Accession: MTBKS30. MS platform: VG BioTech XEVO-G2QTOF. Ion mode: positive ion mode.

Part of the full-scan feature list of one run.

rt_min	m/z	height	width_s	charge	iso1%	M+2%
0.81	122.925	1.7e3	2	-	-	-
0.81	206.886	8.9e2	2	-	-	-
0.95	383.078	2.3e2	3	-	-	-
1.00	179.049	5.2e2	2	-	-	-
1.00	162.022	2.7e2	2	-	-	-
1.02	76.020	1.7e2	4	-	-	-
1.12	179.045	2.1e2	5	-	-	-
1.12	76.023	7.1e1	8	-	-	-
1.23	308.088	7.9e1	2	-	-	-
1.26	162.018	5.5e1	2	-	-	-
1.34	144.006	7.1e1	4	-	-	-
1.35	233.054	1.2e2	5	-	-	-
1.36	144.011	1.7e2	2	-	-	-
1.36	116.021	7.5e1	2	-	-	-
1.37	84.043	1.8e2	2	-	-	-
1.37	233.065	8.3e1	2	-	-	-
1.37	130.048	1.3e2	4	-	-	-
1.38	76.021	2.4e2	3	-	-	-
1.39	215.056	4.3e1	4	-	-	-
1.40	116.016	2.1e2	4	-	-	-
1.40	130.051	1.4e2	3	-	-	-
1.40	181.051	7.8e1	2	-	-	-
1.40	310.087	9.6e1	3	-	-	-
1.41	179.048	8.3e2	7	1	17	-
1.41	308.090	8.3e2	6	-	-	-
1.41	162.024	3.9e2	2	-	-	-
1.42	162.020	5.3e2	3	-	-	-
1.42	130.044	5.9e1	4	-	-	-
1.42	233.059	2.2e2	5	-	-	-
1.43	142.033	1.8e2	2	-	-	-
1.46	84.046	7.3e1	4	-	-	-
1.56	111.007	3.5e1	3	-	-	-
1.80	355.070	8.5e1	3	-	-	-
1.82	307.085	1.2e2	4	-	-	-
1.83	130.050	1.3e2	3	-	-	-
1.86	86.096	4.1e2	4	-	-	-
2.00	120.083	2.1e1	3	-	-	-
2.09	538.118	2.6e2	2	-	-	-
2.11	231.040	7.4e1	2	-	-	-
2.13	334.055	5.6e1	2	-	-	-
2.13	538.134	1.4e2	2	-	-	-
2.23	251.148	8.4e1	3	-	-	-
2.23	163.039	3.1e2	3	-	-	-
2.23	89.108	9.9e1	3	-	-	-
2.23	145.030	8.5e1	3	-	-	-
2.27	131.049	9.8e1	2	-	-	-
2.28	166.086	5.0e2	3	1	21	-
2.28	103.054	1.9e2	2	-	-	-
2.29	120.080	2.4e3	3	-	-	-
2.30	93.068	4.2e1	2	-	-	-
2.30	121.083	2.4e2	3	-	-	-
2.43	251.139	3.7e2	3	-	-	-
2.43	117.031	9.4e1	2	-	-	-
2.44	72.083	7.6e1	3	-	-	-
2.44	89.107	6.7e1	2	-	-	-
2.44	163.038	4.4e2	3	-	-	-
2.44	145.030	2.0e2	2	-	-	-
2.45	89.037	5.5e1	3	-	-	-
2.45	234.116	1.2e2	2	-	-	-
2.45	164.039	2.5e1	3	-	-	-
2.46	135.046	1.7e2	2	-	-	-
2.55	160.039	1.1e2	3	-	-	-
2.69	117.033	1.5e3	6	1	8	-
2.69	107.048	2.9e2	4	-	-	-
2.70	163.038	6.1e3	6	1	12	-
2.70	145.028	3.0e3	4	1	10	-
2.70	135.044	2.4e3	6	1	6	-
2.70	89.038	1.2e3	6	-	-	-
2.70	90.040	2.1e2	3	-	-	-
2.70	79.055	9.1e1	5	-	-	-
2.71	77.038	9.7e1	2	-	-	-
2.73	79.051	6.8e1	4	-	-	-
2.89	465.097	4.8e2	2	-	-	-
2.89	304.053	7.7e1	1	-	-	-
2.89	627.153	1.9e2	2	1	40	-
2.89	466.109	1.3e2	1	-	-	-
2.91	147.065	3.9e1	5	-	-	-
2.94	773.213	9.5e2	3	-	-	-
2.94	627.162	4.2e2	2	1	37	-
2.94	303.050	2.0e3	4	1	15	-
2.94	465.104	1.3e3	4	-	-	-
2.94	611.166	1.8e2	2	-	-	-
2.95	774.206	2.9e2	3	-	-	-
2.95	774.219	3.6e2	4	-	-	-
2.95	85.026	5.1e1	3	-	-	-
2.96	773.231	3.3e2	2	-	-	-
2.96	129.057	6.9e1	2	-	-	-
3.04	287.056	3.7e3	3	1	18	-
3.04	757.222	1.7e3	3	1	38	8
3.04	596.173	9.9e1	4	-	-	-
3.04	147.064	8.1e1	2	-	-	-
3.04	449.109	2.9e3	3	1	24	6
3.04	595.159	2.2e2	4	-	-	-
3.04	85.029	9.1e1	4	-	-	-
3.05	611.164	7.7e2	3	1	36	-
3.05	129.057	1.4e2	3	-	-	-
3.06	760.236	6.5e1	4	-	-	-
3.14	757.222	2.7e3	1	1	37	-
3.14	611.161	9.8e2	3	1	28	8
3.14	595.166	3.5e2	3	-	-	-
3.14	287.054	3.8e3	4	1	17	-
3.14	449.107	3.4e3	3	1	24	-
3.14	758.216	4.6e2	5	-	-	-
3.14	612.152	2.5e2	3	-	-	-
3.14	595.173	1.8e2	4	-	-	-
3.14	129.055	1.5e2	2	-	-	-
3.15	129.050	1.3e2	2	-	-	-
3.15	147.064	8.2e1	3	-	-	-
3.16	596.172	1.4e2	4	-	-	-
3.16	759.201	7.0e1	2	-	-	-
3.17	757.218	2.1e3	2	-	-	-
3.17	595.146	1.6e2	3	-	-	-
3.17	289.068	8.8e1	1	-	-	-
3.17	85.029	6.8e1	5	-	-	-
3.23	89.038	8.8e1	2	-	-	-
3.24	177.054	5.7e2	2	-	-	-
3.25	117.036	1.4e2	2	-	-	-
3.41	163.042	4.3e1	2	-	-	-
3.53	236.184	2.1e2	3	-	-	-
3.54	235.180	1.5e3	3	-	-	-
3.54	86.097	1.1e3	3	-	-	-
3.75	933.267	4.6e2	1	-	-	-
3.90	71.049	8.4e1	3	-	-	-
3.91	303.050	9.9e3	4	1	16	2
3.91	611.160	1.6e3	4	1	30	7
3.91	465.104	1.5e3	3	-	-	-
3.91	466.115	2.7e2	1	-	-	-
3.92	129.053	3.0e2	6	-	-	-
3.92	85.030	1.7e2	2	-	-	-
3.92	147.065	1.3e2	4	-	-	-
3.92	306.065	7.0e1	4	-	-	-
3.92	449.111	2.1e2	3	-	-	-
3.93	147.068	1.5e2	5	-	-	-
3.94	145.049	5.8e1	5	-	-	-
3.94	467.117	6.1e1	1	-	-	-
4.09	595.176	1.6e2	1	-	-	-
4.09	287.055	1.3e3	3	-	-	-
4.09	288.063	2.0e2	3	-	-	-
4.10	449.106	2.8e2	1	-	-	-
4.10	85.027	5.3e1	4	-	-	-
4.17	450.132	5.3e1	5	-	-	-
4.18	596.188	2.0e2	3	-	-	-
4.18	147.071	5.7e1	3	-	-	-
4.19	287.055	6.5e3	3	1	17	-
4.19	596.161	2.5e2	3	1	28	-
4.19	129.053	2.1e2	2	-	-	-
4.20	449.109	1.1e3	3	1	23	-
4.20	288.057	1.1e3	3	-	-	-
4.20	85.029	1.6e2	2	-	-	-
4.20	147.062	1.0e2	2	-	-	-
4.21	595.166	9.2e2	3	-	-	-
4.21	127.037	6.8e1	2	-	-	-
4.22	289.060	1.1e2	2	-	-	-
4.22	597.177	7.9e1	2	-	-	-
4.61	169.083	7.3e1	4	-	-	-
4.61	590.298	5.5e1	3	-	-	-
4.61	608.286	1.8e2	3	-	-	-
4.61	590.271	1.6e2	3	1	34	-
4.87	175.147	4.7e1	3	-	-	-
4.87	193.156	7.6e1	3	-	-	-
4.89	211.169	1.6e2	3	-	-	-
4.97	624.257	4.0e1	3	-	-	-
4.97	810.343	7.4e2	3	1	35	-
4.99	811.368	2.4e2	3	-	-	-
4.99	810.373	2.0e2	3	-	-	-
4.99	145.060	6.6e1	4	-	-	-
5.00	792.346	9.7e1	3	-	-	-
5.22	255.178	2.9e1	3	-	-	-
5.23	122.028	3.4e2	3	-	-	-
5.23	265.159	1.7e2	2	-	-	-
5.23	590.282	8.2e2	3	1	26	-
5.23	609.291	2.8e2	4	1	37	-
5.23	171.081	1.3e2	1	-	-	-
5.24	422.200	1.1e3	2	1	15	-
5.24	122.026	5.7e2	2	-	-	-
5.24	169.086	3.6e2	4	-	-	-
5.25	608.298	6.4e2	3	-	-	-
5.25	301.183	2.7e2	5	-	-	-
5.25	283.165	1.7e2	5	-	-	-
5.25	123.081	1.5e2	2	-	-	-
5.26	173.098	1.7e2	1	-	-	-
5.26	404.188	6.6e1	2	-	-	-
5.27	611.294	2.4e1	3	-	-	-
5.28	461.222	1.3e2	3	-	-	-
5.28	611.269	3.9e1	4	-	-	-
5.29	794.354	4.6e3	3	1	36	-
5.33	701.316	9.6e1	6	-	-	-
5.38	737.332	1.7e3	3	1	39	-
5.39	719.326	4.9e2	2	-	-	-
5.39	283.165	1.0e2	3	-	-	-
5.39	251.066	1.2e2	1	-	-	-
5.40	122.028	1.1e2	3	-	-	-
5.40	740.331	8.9e1	2	-	-	-
5.54	123.079	2.8e2	7	-	-	-
5.58	169.086	9.1e2	6	-	-	-
5.60	169.082	4.8e2	5	-	-	-
5.79	381.141	2.8e2	7	-	-	-
5.79	125.059	9.3e1	7	-	-	-
5.79	95.086	3.8e1	7	-	-	-
5.80	433.235	1.4e2	7	-	-	-
5.82	169.086	2.8e3	10	1	11	-
5.82	123.080	3.6e2	10	-	-	-
5.82	451.255	8.4e1	6	-	-	-
5.85	567.226	2.3e3	8	1	28	12
5.85	125.097	3.4e2	9	-	-	-
5.85	531.207	2.8e2	9	-	-	-
5.85	470.261	5.9e1	8	-	-	-
5.85	363.125	4.9e1	7	-	-	-
5.85	109.099	2.7e1	11	-	-	-
5.87	107.085	7.4e1	8	-	-	-
5.87	301.185	4.3e1	7	-	-	-
5.87	337.113	3.5e1	6	-	-	-
5.88	151.076	1.4e2	4	-	-	-
5.88	416.227	4.6e1	8	-	-	-
5.90	263.139	8.4e1	12	-	-	-
5.93	568.249	1.6e2	7	-	-	-
6.03	125.099	3.5e1	4	-	-	-
6.04	169.083	1.2e2	3	-	-	-
6.05	123.080	9.2e1	3	-	-	-
6.23	169.083	7.4e1	6	-	-	-
6.26	123.077	1.2e2	4	-	-	-
6.89	434.257	1.8e2	5	-	-	-
6.91	973.528	7.1e3	4	1	61	23
6.91	469.258	4.4e3	5	1	29	-
6.91	169.085	2.6e3	4	-	-	-
6.91	301.180	7.9e2	5	-	-	-
6.91	937.515	4.0e2	3	-	-	-
6.91	397.210	1.9e2	6	-	-	-
6.92	434.240	3.2e2	5	-	-	-
6.95	284.166	1.2e2	6	-	-	-
7.24	415.228	6.5e1	2	-	-	-
7.25	433.239	1.9e2	4	-	-	-
10.91	249.258	6.9e1	3	-	-	-
10.93	95.085	3.5e1	7	-	-	-
11.18	592.260	2.7e2	2	-	-	-
11.19	593.276	1.8e3	3	1	38	-
11.19	533.253	2.2e2	3	-	-	-
11.19	534.265	9.1e1	2	-	-	-
11.20	592.277	1.6e2	3	-	-	-
11.20	460.227	5.3e1	2	-	-	-
11.28	149.932	2.1e2	8	-	-	-
11.32	106.904	8.1e1	8	-	-	-
11.33	147.936	8.2e1	5	-	-	-
11.37	147.930	1.5e2	4	-	-	-
11.41	607.292	3.3e3	3	1	50	12
11.45	461.238	3.9e1	5	-	-	-
11.75	108.901	8.3e1	2	-	-	-
11.75	149.933	2.4e2	4	-	-	-
11.76	106.903	4.8e1	8	-	-	-
11.77	149.930	1.3e2	11	-	-	-
11.84	147.931	1.4e2	9	-	-	-
11.92	339.336	5.3e1	3	-	-	-
12.08	147.933	2.6e2	5	-	-	-
12.11	106.903	6.3e1	7	-	-	-
12.12	149.932	2.0e2	5	-	-	-
12.17	149.928	1.8e2	4	-	-	-
12.23	106.906	7.8e1	6	-	-	-
12.27	149.931	1.4e2	7	-	-	-
12.27	108.905	1.4e2	5	-	-	-
12.32	108.899	4.4e1	8	-	-	-
12.36	147.934	8.9e1	4	-	-	-
12.42	147.925	4.6e1	5	-	-	-
12.45	108.904	7.2e1	3	-	-	-
12.47	147.933	1.6e2	10	-	-	-
12.62	147.930	1.7e2	4	-	-	-
12.68	149.937	6.8e1	6	-	-	-
12.70	149.931	1.5e2	7	-	-	-
13.32	97.970	6.9e1	9	-	-	-
13.55	97.965	3.8e1	4	-	-	-
13.75	97.969	4.1e1	7	-	-	-
13.94	97.967	6.6e1	4	-	-	-
14.04	97.969	5.5e1	8	-	-	-
14.60	97.969	5.8e1	5	-	-	-
14.75	97.968	5.8e1	5	-	-	-
